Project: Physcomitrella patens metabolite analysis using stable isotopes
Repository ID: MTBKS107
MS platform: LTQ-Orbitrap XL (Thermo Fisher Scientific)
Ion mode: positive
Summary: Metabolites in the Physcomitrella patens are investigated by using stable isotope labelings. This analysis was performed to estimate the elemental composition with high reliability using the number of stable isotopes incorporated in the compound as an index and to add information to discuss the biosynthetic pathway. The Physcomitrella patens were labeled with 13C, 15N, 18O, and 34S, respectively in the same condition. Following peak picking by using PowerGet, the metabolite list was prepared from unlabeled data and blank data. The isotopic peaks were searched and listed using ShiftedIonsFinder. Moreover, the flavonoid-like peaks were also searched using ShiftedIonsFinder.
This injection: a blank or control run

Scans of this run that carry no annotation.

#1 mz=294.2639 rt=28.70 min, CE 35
[
249.1075  100%
219.2735  57%
231.0262  9%
276.2039  8%
253.0604  6%
251.0583  3%
173.0545  3%
277.1848  2%
]

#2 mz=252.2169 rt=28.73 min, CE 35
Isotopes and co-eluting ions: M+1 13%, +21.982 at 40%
[
207.0678  100%
234.1360  17%
211.1003  15%
210.2477  10%
208.1615  4%
229.0499  2%
224.2264  2%
]

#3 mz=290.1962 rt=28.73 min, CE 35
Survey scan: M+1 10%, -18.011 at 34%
[
272.3248  100%
245.1322  70%
248.8412  67%
273.1188  53%
171.1717  49%
227.2636  47%
172.2217  27%
280.8096  10%
157.1014  8%
113.1518  7%
]

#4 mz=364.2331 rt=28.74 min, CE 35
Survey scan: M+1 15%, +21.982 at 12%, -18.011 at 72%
[
346.2207  100%
251.0690  39%
318.7759  35%
301.1943  25%
322.9700  23%
169.1330  22%
327.9183  14%
194.9536  13%
282.9468  12%
202.9479  10%
]

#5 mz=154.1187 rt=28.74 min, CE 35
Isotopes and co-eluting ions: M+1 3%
[
109.9143  100%
113.1018  69%
112.1009  53%
126.1123  36%
149.8198  24%
136.0402  18%
133.1517  16%
144.9328  15%
113.9266  12%
137.8421  11%
]

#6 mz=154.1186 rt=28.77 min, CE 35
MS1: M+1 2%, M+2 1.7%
[
113.0234  100%
109.9362  93%
136.1647  33%
126.0084  32%
90.9949  24%
112.0504  23%
139.1622  17%
111.0286  15%
94.0374  14%
123.1659  11%
]

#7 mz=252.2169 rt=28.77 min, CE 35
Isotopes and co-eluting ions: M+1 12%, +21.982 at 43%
[
207.0747  100%
211.1198  17%
234.1497  15%
228.9619  3%
208.1700  3%
231.1267  2%
]

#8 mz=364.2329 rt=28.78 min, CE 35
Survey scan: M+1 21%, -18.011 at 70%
[
301.0458  100%
346.2228  94%
319.2765  60%
123.1100  57%
251.1416  21%
240.8348  19%
282.9416  19%
322.8235  19%
328.3474  16%
226.9897  15%
]

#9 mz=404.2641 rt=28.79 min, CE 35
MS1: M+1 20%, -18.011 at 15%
[
341.1741  100%
358.9279  49%
323.0873  22%
301.0297  14%
386.0873  8%
380.7793  6%
339.9603  5%
183.0998  5%
283.2810  5%
362.9209  4%
]

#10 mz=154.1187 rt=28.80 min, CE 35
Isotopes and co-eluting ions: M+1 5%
[
114.0585  100%
111.0021  35%
109.0453  28%
91.1191  22%
137.1609  17%
93.0540  15%
95.0577  13%
112.0000  12%
96.9991  11%
134.1257  7%
]

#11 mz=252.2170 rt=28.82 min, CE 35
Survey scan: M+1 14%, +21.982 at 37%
[
207.1222  100%
211.1138  14%
234.1718  11%
200.7969  3%
236.1310  3%
229.0864  3%
231.1382  2%
236.9527  2%
]

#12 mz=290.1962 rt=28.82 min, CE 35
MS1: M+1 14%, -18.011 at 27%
[
245.1158  100%
249.0703  86%
227.2716  47%
272.1353  37%
272.8471  32%
250.0080  25%
171.1302  18%
185.0863  18%
167.2004  17%
200.2134  16%
]

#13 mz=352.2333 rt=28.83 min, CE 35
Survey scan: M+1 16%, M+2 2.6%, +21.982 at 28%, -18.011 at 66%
[
288.7732  100%
334.1592  84%
113.0771  41%
328.7896  21%
131.1578  19%
271.3196  16%
278.2391  12%
125.1403  11%
316.6793  11%
181.0783  11%
]

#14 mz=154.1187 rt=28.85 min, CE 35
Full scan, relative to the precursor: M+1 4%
[
113.9324  100%
111.0082  54%
108.9887  31%
91.0748  26%
135.1144  26%
113.0454  24%
112.0496  23%
92.9651  20%
137.1605  19%
97.0402  16%
]

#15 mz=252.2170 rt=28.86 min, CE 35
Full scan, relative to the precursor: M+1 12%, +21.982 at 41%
[
207.1124  100%
211.1783  11%
234.2570  8%
223.8335  3%
236.0923  2%
210.2542  2%
]

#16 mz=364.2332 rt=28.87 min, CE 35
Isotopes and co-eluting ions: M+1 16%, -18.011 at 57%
[
301.1241  100%
346.1228  77%
318.7284  73%
251.1185  48%
283.0125  29%
241.0251  28%
300.2465  21%
115.1060  18%
347.0385  14%
113.0738  12%
]

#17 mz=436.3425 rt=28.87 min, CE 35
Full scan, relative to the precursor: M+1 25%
[
391.2074  100%
355.0620  27%
372.9998  24%
418.1400  5%
149.1035  4%
394.8651  3%
279.2684  3%
299.1899  2%
260.9666  2%
]

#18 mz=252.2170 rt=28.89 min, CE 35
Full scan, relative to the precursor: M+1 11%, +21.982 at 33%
[
207.0898  100%
235.0500  27%
233.0757  27%
234.1625  14%
117.0324  13%
211.0575  12%
208.1377  11%
209.1704  9%
175.1265  7%
193.0902  7%
]

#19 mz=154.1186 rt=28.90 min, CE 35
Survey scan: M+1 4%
[
113.0891  100%
109.9584  72%
112.1543  64%
136.0275  56%
91.0765  51%
126.0107  35%
144.8165  15%
132.1648  11%
114.0495  11%
93.9384  11%
]

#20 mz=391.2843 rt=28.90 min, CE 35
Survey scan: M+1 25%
[
149.0896  100%
279.1228  31%
167.0058  22%
373.0604  7%
350.0127  5%
345.7663  4%
256.9357  3%
328.2768  3%
310.1595  3%
142.1602  2%
]

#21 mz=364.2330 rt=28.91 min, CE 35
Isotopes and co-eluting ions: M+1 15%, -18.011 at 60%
[
301.0939  100%
318.7815  85%
346.1068  74%
319.3913  66%
251.2845  45%
169.0951  42%
283.2333  25%
290.1406  21%
346.8714  20%
328.1000  20%
]

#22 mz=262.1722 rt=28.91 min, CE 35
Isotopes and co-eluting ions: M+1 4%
[
221.1191  100%
244.1273  58%
245.0596  56%
217.0327  43%
247.0795  29%
227.2885  28%
153.9550  24%
239.1951  22%
185.1060  16%
127.0403  16%
]

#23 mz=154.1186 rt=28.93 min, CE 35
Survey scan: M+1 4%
[
113.9611  100%
110.9976  56%
90.9541  37%
109.0027  30%
112.9801  30%
137.1208  29%
112.0121  19%
97.0855  17%
93.0724  17%
125.1189  10%
]

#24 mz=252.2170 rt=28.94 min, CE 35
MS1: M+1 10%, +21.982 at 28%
[
207.1238  100%
211.0721  14%
234.1058  12%
229.0613  3%
116.9581  3%
]

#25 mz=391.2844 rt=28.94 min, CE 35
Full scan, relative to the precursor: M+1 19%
[
149.0932  100%
278.9265  34%
167.0622  21%
260.3220  20%
346.1821  8%
373.0613  7%
327.9575  7%
349.6873  5%
344.9539  4%
261.1243  3%
]

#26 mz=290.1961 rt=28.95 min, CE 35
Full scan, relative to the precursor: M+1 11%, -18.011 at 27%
[
272.1258  100%
226.7982  80%
248.9171  68%
244.9395  62%
273.1758  21%
150.1966  17%
274.2397  15%
245.7259  14%
171.0112  12%
151.0844  10%
]

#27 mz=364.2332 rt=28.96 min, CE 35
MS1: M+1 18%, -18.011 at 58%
[
318.9739  100%
346.1606  96%
300.9294  89%
169.1107  34%
115.0934  27%
139.1551  26%
323.0191  25%
251.1108  23%
283.0220  22%
347.3015  22%
]

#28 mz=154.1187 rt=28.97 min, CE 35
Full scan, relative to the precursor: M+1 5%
[
114.0101  100%
111.0021  36%
109.1337  25%
137.1300  22%
112.9887  18%
90.9922  16%
135.1284  15%
111.9664  15%
97.1197  13%
93.0868  11%
]

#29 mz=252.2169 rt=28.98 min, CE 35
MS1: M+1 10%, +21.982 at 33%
[
207.2172  100%
234.1747  12%
211.1839  9%
193.0160  2%
]

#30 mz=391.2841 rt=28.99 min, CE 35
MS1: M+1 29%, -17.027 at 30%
[
149.0104  100%
278.8674  39%
167.0592  22%
328.1209  10%
373.2853  6%
349.8297  5%
345.8748  5%
259.7108  4%
]

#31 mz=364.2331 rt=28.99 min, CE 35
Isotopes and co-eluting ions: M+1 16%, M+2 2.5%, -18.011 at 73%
[
346.1772  100%
300.9734  52%
319.0286  50%
123.1446  34%
251.3129  28%
282.9794  28%
328.3131  21%
317.9136  17%
240.9317  16%
169.1718  15%
]

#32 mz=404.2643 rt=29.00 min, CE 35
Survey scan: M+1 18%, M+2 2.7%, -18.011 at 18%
[
340.9972  100%
359.0055  37%
323.0842  20%
386.3129  8%
195.1344  7%
305.3510  7%
283.1957  6%
358.0215  6%
240.7663  5%
191.0709  4%
]

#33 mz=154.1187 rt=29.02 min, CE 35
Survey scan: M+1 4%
[
114.0087  100%
111.0222  36%
113.0655  26%
109.0757  23%
137.1155  20%
112.0279  20%
135.0944  19%
93.0213  15%
90.9797  14%
95.1063  13%
]

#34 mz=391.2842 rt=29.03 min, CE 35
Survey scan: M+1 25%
[
149.0981  100%
278.8463  39%
166.9775  21%
260.2365  17%
260.9123  7%
327.7880  7%
372.9414  5%
345.8782  5%
349.8054  3%
344.9559  3%
]

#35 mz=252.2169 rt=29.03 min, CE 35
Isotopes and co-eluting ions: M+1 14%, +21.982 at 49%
[
207.2224  100%
211.0725  12%
234.1732  11%
206.0069  6%
208.2138  4%
229.0914  3%
]

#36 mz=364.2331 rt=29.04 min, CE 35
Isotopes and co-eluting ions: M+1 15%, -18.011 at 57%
[
318.9868  100%
301.2493  99%
346.2955  96%
115.0957  46%
169.1454  41%
123.1095  32%
283.1582  27%
250.9897  26%
261.1291  19%
137.1034  18%
]

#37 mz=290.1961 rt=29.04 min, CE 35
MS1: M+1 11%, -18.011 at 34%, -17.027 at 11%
[
226.9496  100%
248.9776  84%
245.0886  73%
170.9721  35%
185.0094  23%
244.1522  21%
217.8051  17%
273.1130  16%
209.0667  10%
152.1683  10%
]

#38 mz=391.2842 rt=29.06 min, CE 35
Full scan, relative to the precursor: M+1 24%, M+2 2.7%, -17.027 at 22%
[
149.0735  100%
278.8972  36%
327.0328  34%
167.0645  23%
344.8893  22%
328.3727  12%
346.9387  11%
372.9803  10%
329.1894  10%
372.0545  9%
]

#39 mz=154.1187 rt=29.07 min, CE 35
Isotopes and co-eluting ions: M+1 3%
[
109.9200  100%
136.0794  62%
113.0543  53%
90.8727  46%
126.0525  39%
111.9176  34%
142.0773  16%
107.9130  15%
137.1279  14%
134.1082  11%
]

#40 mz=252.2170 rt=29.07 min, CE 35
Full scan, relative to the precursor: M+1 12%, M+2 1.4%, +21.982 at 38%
[
207.2166  100%
210.8658  21%
234.1315  15%
206.2629  7%
209.2260  5%
196.1739  4%
175.1197  4%
216.0343  4%
235.1921  4%
192.9911  3%
]

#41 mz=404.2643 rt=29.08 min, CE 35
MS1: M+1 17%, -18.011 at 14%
[
341.1335  100%
359.2125  31%
385.9954  28%
322.9669  20%
340.4222  10%
300.7492  9%
241.0869  8%
305.0945  7%
137.0403  6%
283.1209  5%
]

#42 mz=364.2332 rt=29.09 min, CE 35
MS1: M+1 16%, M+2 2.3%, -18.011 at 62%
[
318.8133  100%
301.0324  90%
346.0753  77%
123.1587  49%
322.9513  35%
300.2672  29%
282.9843  23%
286.3184  22%
347.1690  21%
114.9822  17%
]

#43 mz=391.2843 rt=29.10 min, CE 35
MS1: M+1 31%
[
149.0405  100%
278.9706  43%
327.0697  24%
344.9383  20%
167.0516  20%
372.2227  9%
329.0933  8%
347.1163  8%
259.9844  7%
345.9854  7%
]

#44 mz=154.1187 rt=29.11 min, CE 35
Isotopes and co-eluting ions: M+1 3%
[
110.0620  100%
113.0992  88%
112.0502  81%
93.0939  22%
114.1017  17%
125.9048  13%
91.0294  12%
137.1748  11%
145.8844  10%
91.9439  10%
]

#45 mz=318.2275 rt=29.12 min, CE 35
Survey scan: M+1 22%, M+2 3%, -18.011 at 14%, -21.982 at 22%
[
272.9525  100%
255.1114  60%
214.9774  24%
137.0387  17%
300.0493  15%
271.9109  15%
276.8776  14%
123.1006  9%
237.0753  9%
301.1027  9%
]

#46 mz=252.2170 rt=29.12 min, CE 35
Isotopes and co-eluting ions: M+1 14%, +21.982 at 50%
[
207.0312  100%
211.0920  14%
234.1299  11%
212.0645  4%
223.9856  3%
235.9509  3%
192.1836  3%
235.2147  2%
216.1770  2%
229.0041  2%
]

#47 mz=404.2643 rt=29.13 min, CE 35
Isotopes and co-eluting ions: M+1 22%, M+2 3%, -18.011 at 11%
[
340.9669  100%
359.0980  42%
386.3028  26%
323.0408  16%
226.9282  14%
123.0246  12%
300.8096  12%
283.0749  9%
169.1749  8%
137.1179  8%
]

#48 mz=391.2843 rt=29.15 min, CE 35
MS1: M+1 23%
[
148.9830  100%
278.9170  38%
167.1207  23%
327.0238  21%
345.1165  15%
309.1285  11%
329.1480  11%
371.9532  8%
346.9934  7%
373.1227  7%
]

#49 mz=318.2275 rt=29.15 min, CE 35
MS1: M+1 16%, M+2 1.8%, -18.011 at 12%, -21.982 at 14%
[
272.8792  100%
255.1232  60%
214.9944  38%
300.0906  20%
237.1948  13%
301.0154  12%
277.0398  11%
97.0988  9%
271.8688  7%
155.0688  6%
]

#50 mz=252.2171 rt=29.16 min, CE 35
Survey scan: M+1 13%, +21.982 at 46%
[
207.1679  100%
234.1218  15%
211.0796  15%
228.9796  8%
189.0577  4%
210.1519  3%
236.0341  2%
223.8874  2%
208.1925  2%
]

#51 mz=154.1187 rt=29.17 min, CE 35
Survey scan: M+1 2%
[
109.9191  100%
113.0979  46%
136.1485  46%
90.9050  27%
125.9901  21%
133.9418  17%
114.0844  11%
68.9833  8%
148.9904  7%
94.0239  6%
]

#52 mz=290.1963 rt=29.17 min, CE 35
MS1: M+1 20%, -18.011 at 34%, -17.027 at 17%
[
227.0941  100%
244.9230  88%
273.1011  75%
272.1980  74%
248.9738  57%
254.8777  53%
172.1259  16%
175.1514  13%
171.1629  13%
270.1646  9%
]

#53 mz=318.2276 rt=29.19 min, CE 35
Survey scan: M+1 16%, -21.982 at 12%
[
272.8916  100%
255.1114  82%
214.9098  42%
299.1512  23%
301.0379  22%
272.2060  21%
300.2448  16%
237.0035  15%
277.8799  14%
273.9555  14%
]

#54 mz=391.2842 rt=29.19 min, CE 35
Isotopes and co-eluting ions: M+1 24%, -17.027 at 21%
[
149.0044  100%
279.0448  34%
167.0956  28%
373.0699  9%
345.9908  8%
327.7537  3%
259.2159  3%
259.8588  3%
350.0875  2%
310.1759  2%
]

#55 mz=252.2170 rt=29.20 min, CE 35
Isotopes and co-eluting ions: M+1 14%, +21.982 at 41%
[
207.1767  100%
234.0501  29%
211.0636  11%
235.9464  10%
206.1560  10%
228.8218  6%
175.1394  4%
216.2043  3%
]

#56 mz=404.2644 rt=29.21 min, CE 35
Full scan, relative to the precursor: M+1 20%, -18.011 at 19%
[
341.1764  100%
358.9973  33%
301.0341  17%
323.2591  13%
340.3734  12%
386.1982  11%
358.1314  10%
155.0319  9%
241.0236  8%
199.2112  6%
]

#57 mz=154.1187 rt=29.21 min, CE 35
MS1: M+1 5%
[
113.0467  100%
109.9031  92%
112.1518  44%
136.1493  27%
68.9524  18%
113.9878  16%
71.0408  14%
143.0704  13%
107.9270  13%
142.1844  13%
]

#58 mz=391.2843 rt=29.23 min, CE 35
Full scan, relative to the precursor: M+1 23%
[
149.0050  100%
278.9770  33%
167.0019  20%
345.0349  20%
327.1635  18%
309.1422  13%
328.2261  10%
373.0668  9%
346.0557  8%
372.2832  8%
]

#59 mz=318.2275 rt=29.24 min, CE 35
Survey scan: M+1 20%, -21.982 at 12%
[
272.9892  100%
255.1015  68%
215.0853  33%
272.2379  17%
137.1587  17%
300.2407  11%
237.1331  11%
159.0865  10%
277.1241  10%
301.0141  9%
]

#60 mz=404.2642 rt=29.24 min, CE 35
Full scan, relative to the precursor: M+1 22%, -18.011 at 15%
[
341.0104  100%
358.9017  51%
386.1061  20%
323.1814  12%
387.0809  11%
363.0231  7%
283.0773  7%
357.8802  6%
222.9168  5%
199.2088  5%
]

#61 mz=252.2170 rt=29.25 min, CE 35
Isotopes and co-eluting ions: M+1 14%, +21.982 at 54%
[
207.1275  100%
211.1243  20%
234.1173  16%
229.0043  6%
150.9225  4%
196.0456  4%
118.0542  3%
192.0997  3%
208.2094  3%
209.0807  3%
]

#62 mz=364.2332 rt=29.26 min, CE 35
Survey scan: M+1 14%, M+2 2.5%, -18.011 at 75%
[
346.2959  100%
300.8210  92%
318.8867  87%
169.0556  37%
123.1668  37%
114.9208  35%
347.0969  31%
322.2232  28%
323.2001  23%
283.0018  20%
]

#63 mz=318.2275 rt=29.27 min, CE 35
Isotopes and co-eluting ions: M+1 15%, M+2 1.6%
[
272.9085  100%
254.8569  90%
272.1086  36%
215.1121  30%
301.0851  25%
299.1891  23%
277.8931  21%
236.9286  16%
300.2818  14%
271.0299  13%
]

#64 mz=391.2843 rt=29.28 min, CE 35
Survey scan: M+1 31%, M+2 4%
[
149.1013  100%
279.1284  26%
167.0022  23%
260.8538  8%
373.0621  8%
260.1233  8%
310.0449  4%
327.9866  3%
374.0687  3%
346.1822  2%
]

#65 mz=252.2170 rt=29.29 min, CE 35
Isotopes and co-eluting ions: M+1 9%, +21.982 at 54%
[
207.1097  100%
211.1591  20%
234.1837  17%
237.1623  4%
224.1278  4%
175.1501  4%
222.1974  3%
118.1549  3%
225.2374  3%
196.0165  3%
]

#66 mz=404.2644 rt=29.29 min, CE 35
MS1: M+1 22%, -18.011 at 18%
[
341.2484  100%
323.0380  42%
385.9900  35%
359.1698  33%
300.9756  17%
199.1899  15%
387.0161  12%
168.9893  11%
240.9688  10%
362.7478  9%
]

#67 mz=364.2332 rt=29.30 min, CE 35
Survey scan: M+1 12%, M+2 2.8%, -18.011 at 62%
[
346.1722  100%
319.2404  86%
301.1858  76%
123.0186  32%
251.2126  23%
323.0275  21%
139.1698  20%
318.2021  20%
283.1873  14%
243.0410  13%
]

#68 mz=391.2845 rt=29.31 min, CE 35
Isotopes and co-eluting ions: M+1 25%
[
149.0716  100%
278.9504  30%
166.9680  20%
327.0654  17%
344.9631  14%
372.3670  11%
259.9687  10%
347.0532  7%
328.2363  7%
309.0497  7%
]

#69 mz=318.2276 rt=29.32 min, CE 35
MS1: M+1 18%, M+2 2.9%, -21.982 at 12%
[
255.0557  100%
273.1980  63%
214.9777  26%
137.1752  20%
97.1306  20%
299.9798  19%
123.1114  13%
141.0997  11%
276.8868  8%
159.0943  7%
]

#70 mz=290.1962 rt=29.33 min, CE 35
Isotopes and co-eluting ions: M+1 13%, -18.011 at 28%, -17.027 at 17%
[
272.1470  100%
249.0373  80%
227.1039  61%
273.1866  60%
226.2410  49%
169.0419  46%
184.9817  34%
255.1732  27%
190.2424  24%
266.8684  20%
]

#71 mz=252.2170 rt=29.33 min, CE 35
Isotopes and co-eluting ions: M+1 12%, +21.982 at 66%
[
207.1093  100%
234.0467  13%
211.0528  13%
235.8884  5%
192.0221  3%
193.8075  3%
216.2525  2%
214.2544  2%
224.1712  2%
229.0379  2%
]

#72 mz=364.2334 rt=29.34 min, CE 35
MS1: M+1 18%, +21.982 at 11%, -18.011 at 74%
[
300.8261  100%
319.1581  94%
346.1548  82%
251.1039  41%
323.0439  39%
322.0924  33%
169.0655  29%
115.0709  29%
282.9111  25%
347.0125  24%
]

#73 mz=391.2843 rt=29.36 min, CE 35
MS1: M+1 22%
[
149.0145  100%
278.9537  30%
326.9416  23%
167.0105  22%
260.1266  12%
260.7910  12%
309.1127  12%
373.0340  10%
344.9812  10%
299.0453  10%
]

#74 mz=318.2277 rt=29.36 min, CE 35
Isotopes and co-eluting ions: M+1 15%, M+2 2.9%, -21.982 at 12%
[
272.9110  100%
255.0923  68%
214.8805  37%
300.1330  25%
272.1634  16%
123.0817  14%
301.1411  12%
137.1736  10%
239.0476  8%
297.8671  8%
]

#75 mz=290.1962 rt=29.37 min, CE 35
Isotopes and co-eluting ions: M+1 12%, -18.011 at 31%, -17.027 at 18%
[
244.9812  100%
249.1129  70%
227.1124  43%
273.0855  43%
272.1318  42%
226.2779  36%
185.0744  28%
170.9486  21%
216.0216  16%
249.9742  14%
]

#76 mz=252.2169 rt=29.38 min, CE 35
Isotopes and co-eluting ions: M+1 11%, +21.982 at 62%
[
207.2173  100%
211.1164  20%
192.2440  8%
234.1236  8%
229.0092  6%
210.1755  4%
235.2124  4%
155.0688  3%
225.2469  3%
118.0618  2%
]

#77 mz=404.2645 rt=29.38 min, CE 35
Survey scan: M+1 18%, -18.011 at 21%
[
341.2420  100%
358.9664  85%
386.2340  42%
323.2002  28%
123.1035  15%
299.1135  11%
195.1019  9%
300.8695  7%
279.2951  6%
330.1146  6%
]

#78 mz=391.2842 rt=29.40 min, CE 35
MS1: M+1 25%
[
149.0678  100%
279.1298  34%
167.0426  24%
327.1161  19%
260.0667  13%
260.8600  11%
297.9166  9%
371.9413  8%
345.1329  7%
373.0529  7%
]

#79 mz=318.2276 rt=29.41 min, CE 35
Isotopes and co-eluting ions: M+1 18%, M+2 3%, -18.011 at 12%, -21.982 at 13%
[
254.8936  100%
273.1726  93%
214.9917  39%
300.0563  35%
301.0817  15%
123.1079  11%
137.1218  10%
277.1086  9%
159.0942  8%
155.1720  6%
]

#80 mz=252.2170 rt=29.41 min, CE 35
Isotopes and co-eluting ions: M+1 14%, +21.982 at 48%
[
207.1226  100%
211.1108  17%
234.1175  14%
243.1018  4%
236.0991  4%
194.0164  3%
208.9128  3%
228.8929  2%
]

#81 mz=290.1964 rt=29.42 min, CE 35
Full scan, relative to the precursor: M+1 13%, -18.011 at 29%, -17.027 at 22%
[
245.0688  100%
227.0355  94%
249.1157  89%
273.1503  59%
272.2500  52%
244.2928  41%
254.8961  38%
171.0230  36%
108.8601  18%
267.2029  13%
]

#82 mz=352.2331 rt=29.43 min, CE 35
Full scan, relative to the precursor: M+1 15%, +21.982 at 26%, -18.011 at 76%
[
289.0510  100%
334.3345  91%
113.1129  34%
131.1315  23%
333.7288  20%
270.9538  20%
306.0262  20%
123.1503  19%
311.2877  18%
307.1852  17%
]

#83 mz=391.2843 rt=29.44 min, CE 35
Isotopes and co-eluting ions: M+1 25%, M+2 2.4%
[
149.0643  100%
278.9579  40%
166.9839  21%
327.0759  20%
260.7260  19%
345.0999  14%
372.1063  11%
308.9677  10%
298.0743  10%
328.9862  10%
]

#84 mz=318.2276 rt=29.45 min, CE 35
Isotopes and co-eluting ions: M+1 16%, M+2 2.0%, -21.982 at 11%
[
273.1326  100%
255.0587  88%
214.7964  33%
136.9919  17%
96.9858  14%
277.0252  11%
123.0666  11%
299.9864  10%
158.9974  9%
301.1441  8%
]

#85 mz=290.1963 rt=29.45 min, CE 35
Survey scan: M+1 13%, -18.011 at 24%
[
272.3347  100%
273.1674  86%
249.0141  62%
226.9538  57%
244.9903  49%
266.9568  29%
248.1672  19%
172.2206  17%
127.1398  15%
98.9965  12%
]

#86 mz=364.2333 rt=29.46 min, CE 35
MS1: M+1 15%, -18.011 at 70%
[
318.9731  100%
301.0248  76%
346.2039  73%
347.0015  46%
123.1447  33%
169.1454  26%
323.3542  24%
322.6584  19%
233.1767  17%
283.2147  16%
]

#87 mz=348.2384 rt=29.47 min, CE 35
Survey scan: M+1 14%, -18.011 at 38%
[
285.1640  100%
303.0094  94%
330.2037  64%
267.1550  46%
113.1047  36%
127.0423  28%
306.7804  28%
139.0993  22%
244.9182  21%
224.8387  19%
]

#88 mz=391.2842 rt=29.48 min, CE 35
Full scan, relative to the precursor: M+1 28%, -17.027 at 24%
[
149.0226  100%
278.9792  45%
326.9932  23%
166.9770  21%
344.9936  14%
329.2581  9%
346.0810  8%
347.1635  7%
373.1685  7%
372.1670  7%
]

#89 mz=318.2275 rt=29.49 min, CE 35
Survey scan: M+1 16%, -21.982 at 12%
[
272.9235  100%
255.0280  61%
300.2900  19%
215.2073  13%
123.1439  10%
301.1032  9%
237.0076  9%
254.2873  7%
283.2189  4%
159.1120  4%
]

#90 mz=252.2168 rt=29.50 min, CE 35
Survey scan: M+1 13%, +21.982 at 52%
[
207.1102  100%
211.1445  23%
234.0464  20%
228.9133  4%
234.9961  3%
240.8872  3%
215.9113  2%
240.2801  2%
]

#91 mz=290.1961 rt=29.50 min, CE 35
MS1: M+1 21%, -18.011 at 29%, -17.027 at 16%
[
227.0928  100%
272.2672  54%
249.0847  47%
245.1469  34%
273.0929  31%
226.1722  13%
170.9860  10%
185.1441  10%
151.0959  9%
255.1318  7%
]

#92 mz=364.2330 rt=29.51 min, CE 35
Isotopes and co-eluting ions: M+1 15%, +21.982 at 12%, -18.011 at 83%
[
319.1464  100%
301.0966  92%
346.1161  64%
123.1470  43%
169.1247  37%
139.1493  34%
322.9418  33%
251.2530  26%
241.1640  18%
109.1486  16%
]

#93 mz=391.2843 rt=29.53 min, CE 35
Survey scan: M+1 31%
[
149.0387  100%
278.9920  32%
166.9326  20%
327.1126  18%
344.7767  11%
373.0582  7%
346.9479  6%
298.0587  6%
372.2287  5%
328.0263  5%
]

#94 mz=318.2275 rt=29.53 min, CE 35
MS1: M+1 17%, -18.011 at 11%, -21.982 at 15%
[
272.9804  100%
254.9001  72%
300.0342  13%
137.1075  12%
215.1619  11%
97.0938  9%
300.8779  8%
276.9706  8%
237.0118  7%
123.0713  5%
]

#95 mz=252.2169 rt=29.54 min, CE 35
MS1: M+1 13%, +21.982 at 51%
[
207.0846  100%
210.8024  26%
234.1792  19%
236.1356  10%
228.8382  6%
235.1098  6%
207.9265  5%
194.9605  3%
175.2163  3%
196.0768  3%
]

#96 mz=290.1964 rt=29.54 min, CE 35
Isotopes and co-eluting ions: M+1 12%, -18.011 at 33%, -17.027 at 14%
[
273.2137  100%
272.1570  73%
226.9989  40%
245.0364  32%
248.8616  25%
255.2248  22%
237.3000  11%
171.0672  8%
261.8315  7%
281.3135  6%
]

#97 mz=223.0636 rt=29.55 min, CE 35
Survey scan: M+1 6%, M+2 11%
[
209.0914  100%
211.0334  8%
207.0820  7%
184.0697  6%
183.2181  3%
]

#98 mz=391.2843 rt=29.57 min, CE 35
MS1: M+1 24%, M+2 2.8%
[
149.0611  100%
278.8971  39%
166.9680  28%
326.9743  23%
260.0733  13%
260.8122  10%
345.0908  9%
373.1073  9%
309.0681  9%
346.1389  8%
]

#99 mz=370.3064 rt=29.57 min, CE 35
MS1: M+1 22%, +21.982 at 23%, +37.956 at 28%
[
325.2115  100%
307.1451  4%
352.0290  2%
]

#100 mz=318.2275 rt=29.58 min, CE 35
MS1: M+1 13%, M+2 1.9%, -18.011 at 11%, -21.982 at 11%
[
272.9804  100%
254.8589  64%
272.2502  22%
214.9316  17%
300.1955  15%
159.0534  9%
236.9766  8%
277.0014  8%
301.0878  8%
137.1499  7%
]

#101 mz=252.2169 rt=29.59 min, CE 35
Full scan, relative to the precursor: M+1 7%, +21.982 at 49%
[
207.2232  100%
211.1457  27%
233.9550  14%
235.1102  9%
228.9058  7%
194.9962  3%
152.1292  3%
153.9257  2%
]

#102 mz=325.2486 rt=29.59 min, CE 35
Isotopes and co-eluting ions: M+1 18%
[
290.2510  100%
308.1988  36%
272.2240  30%
273.2217  26%
307.2469  26%
255.2794  12%
291.2911  9%
262.2550  4%
237.1893  3%
]

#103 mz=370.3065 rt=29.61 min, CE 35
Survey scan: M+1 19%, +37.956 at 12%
[
325.2607  100%
351.2164  2%
326.2600  2%
]

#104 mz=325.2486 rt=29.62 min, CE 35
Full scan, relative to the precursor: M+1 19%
[
290.2383  100%
272.2194  30%
308.2516  27%
307.3604  27%
273.2841  23%
255.1838  13%
291.2355  7%
262.2346  4%
237.1906  4%
]

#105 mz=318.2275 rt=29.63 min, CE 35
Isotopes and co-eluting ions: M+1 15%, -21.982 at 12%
[
273.0073  100%
254.8993  87%
215.0192  19%
272.1066  14%
299.9987  11%
123.1573  8%
179.1686  7%
276.9739  6%
301.0732  6%
308.9916  4%
]

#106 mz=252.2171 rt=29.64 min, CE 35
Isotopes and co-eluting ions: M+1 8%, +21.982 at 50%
[
207.2323  100%
211.0033  39%
234.2560  12%
228.9504  10%
235.9505  7%
243.2807  2%
]

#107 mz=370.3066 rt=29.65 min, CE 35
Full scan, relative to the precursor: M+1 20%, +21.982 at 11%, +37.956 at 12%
[
325.2578  100%
]

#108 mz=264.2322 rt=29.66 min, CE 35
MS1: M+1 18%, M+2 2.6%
[
219.2062  100%
]

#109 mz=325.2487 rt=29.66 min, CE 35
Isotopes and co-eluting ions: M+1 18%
[
290.2410  100%
308.2386  36%
272.2505  30%
307.2633  23%
273.2372  23%
255.2234  11%
291.2175  9%
262.2650  5%
237.1922  3%
]

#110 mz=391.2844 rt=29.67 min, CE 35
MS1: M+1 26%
[
149.0779  100%
278.9335  37%
166.9888  15%
260.8261  10%
260.1249  9%
345.9669  7%
328.1656  5%
299.0675  3%
373.0367  3%
349.8303  2%
]

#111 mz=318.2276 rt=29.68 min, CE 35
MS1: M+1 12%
[
272.9510  100%
254.9246  56%
215.0574  22%
272.2994  14%
300.1359  10%
276.9518  8%
237.1213  7%
123.1361  7%
97.1207  6%
301.2180  4%
]

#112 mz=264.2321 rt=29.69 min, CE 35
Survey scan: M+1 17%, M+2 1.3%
[
219.2640  100%
220.2668  8%
]

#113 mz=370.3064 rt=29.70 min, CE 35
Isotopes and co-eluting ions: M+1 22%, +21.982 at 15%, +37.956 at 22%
[
325.3003  100%
307.1804  5%
352.2387  4%
]

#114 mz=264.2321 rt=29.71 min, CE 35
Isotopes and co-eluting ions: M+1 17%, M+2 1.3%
[
220.2256  100%
219.2247  15%
247.1169  6%
100.1036  5%
]

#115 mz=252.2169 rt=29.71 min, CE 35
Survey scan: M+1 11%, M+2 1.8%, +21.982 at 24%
[
207.0532  100%
211.0103  18%
234.0991  10%
235.9426  5%
229.0361  4%
]

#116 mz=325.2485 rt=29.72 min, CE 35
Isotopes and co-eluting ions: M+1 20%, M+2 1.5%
[
290.2106  100%
308.2852  32%
307.2237  32%
272.2230  27%
273.2083  20%
255.2137  12%
291.1400  9%
278.9794  3%
262.2851  3%
309.3121  2%
]

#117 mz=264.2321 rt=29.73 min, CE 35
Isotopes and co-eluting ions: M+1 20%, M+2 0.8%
[
219.2177  100%
220.2224  6%
]

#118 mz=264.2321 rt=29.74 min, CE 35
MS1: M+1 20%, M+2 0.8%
[
220.2778  100%
219.2567  17%
247.1121  8%
100.0695  4%
]
